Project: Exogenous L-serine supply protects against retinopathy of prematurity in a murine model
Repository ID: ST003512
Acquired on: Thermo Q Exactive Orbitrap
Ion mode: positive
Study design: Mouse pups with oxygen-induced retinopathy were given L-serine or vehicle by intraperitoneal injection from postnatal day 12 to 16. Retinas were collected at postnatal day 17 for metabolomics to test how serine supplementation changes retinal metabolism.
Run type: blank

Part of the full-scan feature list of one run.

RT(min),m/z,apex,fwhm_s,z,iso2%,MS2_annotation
1.32,88.051,1.4e5,23,-,-,
1.32,85.077,1.4e5,8,-,-,
1.32,100.051,1.3e5,6,-,-,
1.32,89.071,1.3e5,6,-,-,
1.32,151.098,1.3e5,6,-,-,
1.32,141.077,1.2e5,4,-,-,
1.32,85.040,1.1e5,6,-,-,
1.32,116.082,1.1e5,6,-,-,
1.32,156.076,1.1e5,6,-,-,
1.32,155.092,1.1e5,6,-,-,
1.32,103.050,1.1e5,4,-,-,
1.32,154.097,1.0e5,6,-,-,
1.32,81.045,9.7e4,619,-,-,
1.32,91.051,9.6e4,7,-,-,
1.32,136.087,9.4e4,7,-,-,
1.32,130.061,8.5e4,6,-,-,
1.32,138.066,8.3e4,7,-,-,
1.32,115.087,8.2e4,6,-,-,
1.32,167.092,8.1e4,6,-,-,
1.32,103.087,7.7e4,6,-,-,
1.32,170.092,7.7e4,6,-,-,
1.32,144.077,7.7e4,4,-,-,
1.32,131.081,7.5e4,6,-,-,
1.32,89.035,7.5e4,4,-,-,
1.32,142.097,6.8e4,6,-,-,
1.32,123.067,6.8e4,6,-,-,
1.32,153.077,6.5e4,6,-,-,
1.32,179.092,6.2e4,6,-,-,
1.32,149.082,6.0e4,6,-,-,
1.32,142.061,6.0e4,6,-,-,
1.32,139.098,5.5e4,4,-,-,
1.32,163.097,5.4e4,6,-,-,
1.32,115.050,5.4e4,6,-,-,
1.50,281.048,9.2e4,161,-,-,
1.54,145.985,1.7e5,164,-,-,
1.54,121.966,9.0e4,151,-,-,
1.57,103.955,1.4e5,19,-,-,
1.61,98.072,1.2e6,5,1,-,
1.61,110.071,4.5e5,5,1,-,
1.61,112.087,4.5e5,5,-,-,
1.61,101.071,4.2e5,5,-,-,
1.61,97.076,3.6e5,5,-,-,
1.61,122.071,3.3e5,5,1,2,
1.61,140.082,2.9e5,5,-,-,
1.61,137.082,2.9e5,5,-,-,
1.61,114.066,1.8e5,5,-,-,
1.61,128.082,1.7e5,5,-,-,
1.61,113.071,1.6e5,5,-,-,
1.61,126.066,1.6e5,5,-,-,
1.61,151.098,1.5e5,5,-,-,
1.61,87.056,1.5e5,5,-,-,
1.61,117.066,1.4e5,5,-,-,
1.61,95.061,1.4e5,5,-,-,
1.61,136.087,1.4e5,5,-,-,
1.61,154.097,1.3e5,5,-,-,
1.61,102.067,1.3e5,5,-,-,
1.61,75.056,1.2e5,5,-,-,
1.61,100.051,1.1e5,5,-,-,
1.61,155.092,1.1e5,5,-,-,
1.61,138.066,1.1e5,5,-,-,
1.61,156.076,9.4e4,5,-,-,
1.61,89.071,9.2e4,5,-,-,
1.61,167.092,8.8e4,5,-,-,
1.61,141.077,7.8e4,5,-,-,
1.61,139.098,7.7e4,5,-,-,
1.61,170.092,7.4e4,5,-,-,
1.61,179.092,7.2e4,5,-,-,
1.61,99.067,7.0e4,5,-,-,
1.61,109.076,7.0e4,5,-,-,
1.61,116.082,6.9e4,5,-,-,
1.61,115.087,6.9e4,5,-,-,
1.61,123.067,6.9e4,5,-,-,
1.61,149.082,6.9e4,5,-,-,
1.61,131.081,6.5e4,5,-,-,
1.61,91.051,6.2e4,5,-,-,
1.61,153.077,6.2e4,5,-,-,
1.61,142.061,5.8e4,5,-,-,
1.61,142.097,5.7e4,5,-,-,
1.61,144.077,5.7e4,5,-,-,
1.61,103.051,5.4e4,7,-,-,
1.61,163.097,5.4e4,5,-,-,
1.74,105.954,5.5e4,34,-,-,
1.81,98.072,1.5e6,5,1,-,
1.81,112.087,6.9e5,5,-,-,
1.81,124.087,6.1e5,290,1,-,
1.81,110.071,6.0e5,5,-,-,
1.81,122.071,5.6e5,5,-,-,
1.81,97.076,5.5e5,5,-,-,
1.81,101.071,5.3e5,5,-,-,
1.81,140.082,5.0e5,5,-,-,
1.81,137.082,4.8e5,5,-,-,
1.81,151.098,2.9e5,5,-,-,
1.81,99.056,2.6e5,5,-,-,
1.81,136.087,2.6e5,5,-,-,
1.81,113.071,2.5e5,5,-,-,
1.81,114.066,2.5e5,5,-,-,
1.81,126.066,2.5e5,5,-,-,
1.81,125.071,2.5e5,291,-,-,
1.81,154.097,2.2e5,5,-,-,
1.81,84.056,2.2e5,5,-,-,
1.81,128.082,1.9e5,5,-,-,
1.81,117.066,1.9e5,5,-,-,
1.81,125.082,1.9e5,5,-,-,
1.81,87.056,1.7e5,5,-,-,
1.81,152.081,1.6e5,5,-,-,
1.81,95.061,1.5e5,5,-,-,
1.81,138.066,1.5e5,5,-,-,
1.81,156.076,1.5e5,5,-,-,
1.81,100.051,1.5e5,5,-,-,
1.81,155.092,1.4e5,5,-,-,
1.81,127.087,1.4e5,5,-,-,
1.81,141.077,1.4e5,5,-,-,
1.81,102.067,1.3e5,5,-,-,
1.81,111.056,1.3e5,5,-,-,
1.81,139.098,1.3e5,5,-,-,
1.81,123.067,1.3e5,5,-,-,
1.81,167.092,1.2e5,5,-,-,
1.81,179.092,1.2e5,5,-,-,
1.81,115.087,1.2e5,5,-,-,
1.81,109.076,1.2e5,5,-,-,
1.81,111.092,1.2e5,5,-,-,
1.81,163.097,1.1e5,5,-,-,
1.81,149.082,1.1e5,5,-,-,
1.81,166.097,1.0e5,13,-,-,
1.81,170.092,1.0e5,5,-,-,
1.81,99.067,9.8e4,5,-,-,
1.81,153.077,9.7e4,5,-,-,
1.81,108.056,9.3e4,5,-,-,
1.81,126.103,8.4e4,7,-,-,
1.81,138.102,8.4e4,5,-,-,
1.81,131.081,8.2e4,5,-,-,
1.81,181.108,8.1e4,5,-,-,
1.81,150.102,7.7e4,5,-,-,
1.81,193.108,7.6e4,5,-,-,
1.81,89.071,7.6e4,5,-,-,
1.81,142.061,7.6e4,5,-,-,
1.81,142.097,7.6e4,5,-,-,
1.81,169.108,7.4e4,11,-,-,
1.81,165.077,7.3e4,5,-,-,
1.81,144.077,7.3e4,7,-,-,
1.81,116.082,7.2e4,5,-,-,
1.81,165.113,7.1e4,21,-,-,
1.81,164.093,6.8e4,5,-,-,
1.81,134.071,6.7e4,5,-,-,
1.81,96.056,6.7e4,5,-,-,
1.81,103.087,6.2e4,5,-,-,
1.81,103.050,6.2e4,9,-,-,
1.81,168.113,6.2e4,5,-,-,
1.81,183.087,6.2e4,11,-,-,
1.81,127.061,6.0e4,7,-,-,
1.81,123.055,5.9e4,5,-,-,
1.81,129.066,5.8e4,5,-,-,
1.81,197.103,5.6e4,8,-,-,
1.81,148.087,5.5e4,5,-,-,
1.90,102.067,1.3e5,5,-,-,
1.90,75.056,1.3e5,5,-,-,
1.90,117.066,5.7e4,5,-,-,
2.01,103.955,1.4e5,12,-,-,
2.14,105.954,5.9e4,12,-,-,
2.16,256.263,3.9e5,188,1,-,
2.16,92.037,3.1e5,119,-,-,
2.23,110.071,2.5e5,5,-,-,
2.23,112.087,2.0e5,5,-,-,
2.23,137.082,1.6e5,5,-,-,
2.23,136.087,8.7e4,5,-,-,
2.23,151.098,6.6e4,5,-,-,
2.23,128.082,5.8e4,5,-,-,
2.27,103.955,1.4e5,14,-,-,
2.42,229.050,2.1e5,162,1,-,
2.53,103.955,1.4e5,12,-,-,
2.67,103.955,1.4e5,5,-,-,
2.71,98.072,1.0e6,5,1,-,
2.71,112.087,5.0e5,5,-,-,
2.71,110.071,4.9e5,5,-,-,
2.71,97.076,4.3e5,5,-,-,
2.71,122.071,3.4e5,5,-,-,
2.71,137.082,2.9e5,5,-,-,
2.71,140.082,2.9e5,5,-,-,
2.71,114.066,2.1e5,5,-,-,
2.71,126.066,1.9e5,5,-,-,
2.71,100.051,1.6e5,5,-,-,
2.71,151.098,1.6e5,5,-,-,
2.71,113.071,1.6e5,5,-,-,
2.71,95.061,1.5e5,5,-,-,
2.71,128.082,1.5e5,5,-,-,
2.71,136.087,1.4e5,5,-,-,
2.71,154.097,1.3e5,5,-,-,
2.71,117.066,1.2e5,5,-,-,
2.71,111.056,1.1e5,5,-,-,
2.71,138.066,1.1e5,5,-,-,
2.71,155.092,1.0e5,7,-,-,
2.71,156.076,9.8e4,5,-,-,
2.71,99.067,9.6e4,5,-,-,
2.71,141.077,8.9e4,5,-,-,
2.71,170.092,8.8e4,5,-,-,
2.71,109.076,8.0e4,5,-,-,
2.71,167.092,7.8e4,5,-,-,
2.71,139.098,7.7e4,7,-,-,
2.71,153.077,7.4e4,5,-,-,
2.71,111.092,7.3e4,5,-,-,
2.71,123.067,7.1e4,5,-,-,
2.71,149.082,7.0e4,5,-,-,
2.71,163.097,6.6e4,5,-,-,
2.71,142.061,6.5e4,5,-,-,
2.71,138.102,6.4e4,5,-,-,
2.71,96.056,6.4e4,5,-,-,
2.71,124.051,6.3e4,5,-,-,
2.71,115.087,6.3e4,5,-,-,
2.71,179.092,6.2e4,5,-,-,
2.71,142.097,6.0e4,5,-,-,
2.71,126.103,5.8e4,7,-,-,
2.71,131.081,5.7e4,7,-,-,
2.71,165.077,5.6e4,5,-,-,
2.71,168.113,5.5e4,5,-,-,
2.78,103.955,1.4e5,5,-,-,
2.78,471.104,6.5e4,9,1,63,
2.80,427.042,4.0e5,9,1,50,
2.80,338.341,7.9e4,101,1,-,
2.83,387.010,4.6e5,10,1,44,
2.83,74.061,2.1e5,64,-,-,
2.83,371.100,5.8e4,14,1,17,
2.85,452.321,2.8e5,11,1,-,
2.85,307.189,1.6e5,10,1,-,
2.85,365.120,1.6e5,13,1,-,
2.85,308.043,1.3e5,14,-,-,
2.87,382.979,2.5e6,12,-,-,
2.87,384.977,1.2e6,10,-,-,
2.87,172.115,8.3e5,10,1,-,
2.87,383.987,7.0e5,10,1,48,
2.87,204.087,2.0e5,12,1,12,
2.87,386.973,1.8e5,10,-,-,
2.87,222.098,1.1e5,10,-,-,
2.87,325.089,1.1e5,12,-,-,
2.87,294.206,1.1e5,9,1,-,
2.87,297.082,1.1e5,12,-,-,
2.87,116.053,9.7e4,12,-,-,
2.87,279.158,9.3e4,10,-,-,
2.87,299.257,5.7e4,13,-,-,
2.87,387.981,5.7e4,12,-,-,
2.87,310.041,5.4e4,14,-,-,
2.89,393.285,8.5e6,12,1,2,
2.89,376.258,6.8e6,10,1,2,
2.89,263.980,2.5e6,12,1,41,
2.89,321.057,1.9e6,9,1,15,
2.89,329.004,3.1e5,9,1,28,
2.89,223.063,2.9e5,12,1,11,
2.89,98.984,2.5e5,11,-,-,
2.89,421.316,2.4e5,10,1,-,
2.89,327.010,2.1e5,9,1,-,
2.89,327.007,1.7e5,9,1,-,
2.89,338.961,7.9e4,11,-,-,
2.89,91.030,6.7e4,691,-,-,
2.89,271.226,6.6e4,12,-,-,
2.89,392.253,6.5e4,10,-,-,
2.89,250.999,5.7e4,9,-,-,
2.89,340.957,5.5e4,8,-,-,
2.92,128.053,2.1e7,9,1,4,
2.92,342.948,6.4e6,12,1,54,
2.92,149.023,5.6e6,9,1,1,C8H5O3+
2.92,281.026,4.4e6,8,1,16,
2.92,160.024,4.2e6,9,1,7,
2.92,177.054,1.4e6,9,1,-,
2.92,178.035,9.8e5,9,1,7,
2.92,343.956,7.7e5,11,-,-,
2.92,223.096,4.9e5,9,1,-,
2.92,84.081,4.8e5,9,-,-,
2.92,235.968,4.3e5,9,1,17,
2.92,346.942,4.2e5,12,-,-,
2.92,92.037,3.7e5,621,1,-,
2.92,345.954,3.2e5,11,1,20,
2.92,190.049,2.0e5,9,-,-,
2.92,221.117,1.5e5,15,1,-,
2.92,129.052,1.3e5,9,-,-,
2.92,305.923,1.3e5,11,-,-,
2.92,121.028,1.2e5,9,-,-,
2.92,404.219,1.1e5,9,-,-,
2.92,300.013,1.0e5,12,-,-,
2.92,222.953,9.8e4,12,-,-,
2.92,267.974,9.5e4,11,-,-,
2.92,80.050,8.9e4,12,-,-,
2.92,525.872,8.6e4,8,-,-,
2.92,259.981,8.6e4,11,-,-,
2.92,69.070,8.1e4,9,-,-,
2.92,308.279,8.0e4,11,-,-,
2.92,432.250,7.8e4,9,-,-,
2.92,79.042,7.7e4,12,-,-,
2.92,235.132,7.6e4,11,-,-,
2.92,352.305,7.6e4,11,-,-,
2.92,527.869,7.5e4,11,-,-,
2.92,191.996,7.5e4,9,-,-,
2.92,291.252,7.5e4,11,-,-,
2.92,622.967,7.4e4,6,-,-,
2.92,282.025,7.0e4,8,-,-,
2.92,565.903,6.4e4,8,-,-,
2.92,567.901,6.1e4,9,-,-,
2.92,371.315,5.8e4,19,-,-,
2.92,224.063,5.6e4,11,-,-,
2.92,200.200,5.5e4,9,-,-,
2.92,335.278,5.5e4,12,-,-,
2.95,223.949,2.5e6,12,1,36,
2.95,387.192,9.1e5,11,1,-,
2.95,286.979,6.6e5,9,1,16,
2.95,303.924,2.8e5,11,-,-,
2.95,88.007,2.2e5,8,-,-,
2.95,171.137,1.8e5,11,-,-,
2.95,300.991,1.7e5,9,-,-,
2.95,128.078,1.3e5,11,-,-,
2.95,182.922,1.3e5,12,-,-,
2.95,227.943,9.3e4,9,-,-,
2.95,140.000,7.8e4,8,-,-,
2.95,279.061,7.4e4,9,-,-,
2.95,582.936,7.0e4,8,-,-,
2.95,198.185,6.5e4,11,-,-,
2.95,277.127,6.0e4,8,-,-,
2.95,71.991,5.8e4,8,-,-,
2.98,88.022,1.9e7,9,1,5,
2.98,302.916,6.1e6,12,1,55,
2.98,119.994,4.8e6,8,1,8,
2.98,240.995,4.1e6,9,1,16,
2.98,235.180,1.2e6,8,1,4,C14H23N2O+
2.98,195.937,1.1e6,8,1,16,
2.98,138.004,9.8e5,8,-,-,
2.98,228.195,4.1e5,9,1,-,
2.98,236.112,2.9e5,8,-,-,
2.98,172.169,2.6e5,8,-,-,
2.98,159.065,2.5e5,8,-,-,
2.98,239.127,2.4e5,8,1,-,
2.98,276.143,2.1e5,8,-,-,
2.98,158.154,2.1e5,11,-,-,
2.98,277.179,1.6e5,9,1,-,
2.98,163.075,1.4e5,9,-,-,
2.98,89.021,1.3e5,9,-,-,
2.98,86.097,1.1e5,28,-,-,
2.98,241.994,9.9e4,8,-,-,
2.98,295.190,9.6e4,8,-,-,
2.98,128.027,9.1e4,11,-,-,
2.98,203.106,7.4e4,11,-,-,
2.98,262.143,7.3e4,9,-,-,
2.98,309.169,7.0e4,9,-,-,
2.98,315.195,6.5e4,9,-,-,
2.98,151.965,6.0e4,11,-,-,
2.98,209.153,6.0e4,12,-,-,
2.98,181.122,5.7e4,12,-,-,
3.00,306.910,4.1e5,12,1,7,
3.00,311.184,1.8e5,9,1,-,
3.00,442.337,1.4e5,11,1,-,
3.00,279.093,1.4e5,7,-,-,
3.00,161.096,1.3e5,11,-,-,
3.00,88.037,1.2e5,11,-,-,
3.00,165.054,1.1e5,9,-,-,
3.00,303.916,1.1e5,11,-,-,
3.00,239.030,9.8e4,9,-,-,
3.00,500.378,9.6e4,9,-,-,
3.00,95.086,8.7e4,32,-,-,
3.00,91.055,8.3e4,22,-,-,
3.00,121.101,6.4e4,24,-,-,
3.00,253.106,6.4e4,7,-,-,
3.00,271.981,6.1e4,9,-,-,
3.00,193.158,5.9e4,10,-,-,
3.00,192.138,5.7e4,9,-,-,
3.00,123.044,5.5e4,9,-,-,
3.02,167.993,8.9e5,10,1,6,
3.05,98.072,7.9e5,5,-,-,
3.05,101.071,3.7e5,5,-,-,
3.05,73.077,3.4e5,5,-,-,
3.05,75.056,2.6e5,5,-,-,
3.05,87.056,1.8e5,5,-,-,
3.05,112.087,1.6e5,5,-,-,
3.05,89.071,1.2e5,5,-,-,
3.05,140.082,1.1e5,5,-,-,
3.05,114.066,1.1e5,5,-,-,
3.05,128.082,8.0e4,5,-,-,
3.05,100.051,7.9e4,5,-,-,
3.07,238.099,6.3e5,10,1,28,
3.07,123.080,2.3e5,22,-,-,
3.07,118.065,1.3e5,20,-,-,
3.07,183.078,6.0e4,7,-,-,
3.09,149.059,3.4e5,8,1,-,
3.09,174.131,1.9e5,7,-,-,
3.09,384.295,1.7e5,9,1,-,
3.09,140.143,1.3e5,11,1,-,
3.09,367.268,1.2e5,9,1,-,
3.09,277.079,9.1e4,8,-,-,
3.09,217.106,8.2e4,9,-,-,
3.09,341.040,7.2e4,7,-,-,
3.11,139.135,3.8e5,8,1,-,
3.11,96.081,1.4e5,8,-,-,
3.13,207.159,2.7e5,8,1,-,
3.13,172.096,1.0e5,9,-,-,
3.16,309.226,5.3e5,8,1,-,
3.16,171.149,5.1e5,9,1,-,
3.16,163.133,1.6e5,9,-,-,
3.16,201.102,1.5e5,9,1,-,
3.18,234.133,4.7e5,8,1,-,
3.20,162.040,7.7e4,11,-,-,
3.22,233.117,7.2e4,8,-,-,
3.22,172.133,6.8e4,12,-,-,
3.22,97.065,6.3e4,27,-,-,
3.24,251.185,8.6e5,8,1,-,
3.24,109.101,1.1e5,14,-,-,
